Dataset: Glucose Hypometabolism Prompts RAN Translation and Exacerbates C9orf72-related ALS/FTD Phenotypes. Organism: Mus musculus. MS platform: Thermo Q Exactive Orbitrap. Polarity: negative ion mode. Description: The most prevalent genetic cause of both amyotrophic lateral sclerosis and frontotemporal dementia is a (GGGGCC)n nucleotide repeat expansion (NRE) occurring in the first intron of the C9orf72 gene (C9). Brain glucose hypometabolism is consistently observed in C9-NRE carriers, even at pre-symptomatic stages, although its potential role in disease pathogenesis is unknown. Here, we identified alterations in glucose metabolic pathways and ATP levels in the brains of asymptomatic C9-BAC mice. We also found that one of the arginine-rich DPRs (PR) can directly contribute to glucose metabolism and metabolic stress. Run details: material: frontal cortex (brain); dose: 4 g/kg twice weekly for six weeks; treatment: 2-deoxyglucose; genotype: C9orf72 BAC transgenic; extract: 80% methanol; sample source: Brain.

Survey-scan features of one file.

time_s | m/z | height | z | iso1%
657 | 384.029 | 4.0e4 | - | -
657 | 450.029 | 3.4e4 | - | -
657 | 171.020 | 3.3e4 | - | -
657 | 372.051 | 2.8e4 | - | -
657 | 346.021 | 2.7e4 | - | -
657 | 597.998 | 2.5e4 | - | -
658 | 383.046 | 3.3e5 | 1 | 14
658 | 536.067 | 2.7e5 | 1 | 18
658 | 379.015 | 1.0e5 | - | -
658 | 876.184 | 8.6e4 | - | -
658 | 270.929 | 7.1e4 | - | -
658 | 509.114 | 6.6e4 | - | -
658 | 753.085 | 5.0e4 | - | -
658 | 565.098 | 4.8e4 | - | -
658 | 215.993 | 4.6e4 | - | -
658 | 399.041 | 3.9e4 | - | -
658 | 171.077 | 3.4e4 | - | -
658 | 616.059 | 3.3e4 | - | -
658 | 77.016 | 3.3e4 | - | -
658 | 133.052 | 2.8e4 | - | -
660 | 529.121 | 3.5e5 | 1 | 20
660 | 271.960 | 2.2e5 | 1 | 9
660 | 401.057 | 2.2e5 | 1 | 16
660 | 78.919 | 2.1e5 | - | -
660 | 268.930 | 8.6e4 | - | -
660 | 86.516 | 7.4e4 | - | -
660 | 556.092 | 6.5e4 | - | -
660 | 78.959 | 6.2e4 | - | -
660 | 520.071 | 5.5e4 | - | -
660 | 444.033 | 5.1e4 | - | -
660 | 122.985 | 4.3e4 | - | -
660 | 712.188 | 3.8e4 | - | -
660 | 196.054 | 3.7e4 | - | -
660 | 83.025 | 3.5e4 | - | -
660 | 537.099 | 3.4e4 | - | -
660 | 191.010 | 3.1e4 | - | -
660 | 255.881 | 2.9e4 | - | -
660 | 241.012 | 2.7e4 | - | -
661 | 252.935 | 3.6e5 | - | -
661 | 254.933 | 3.6e5 | - | -
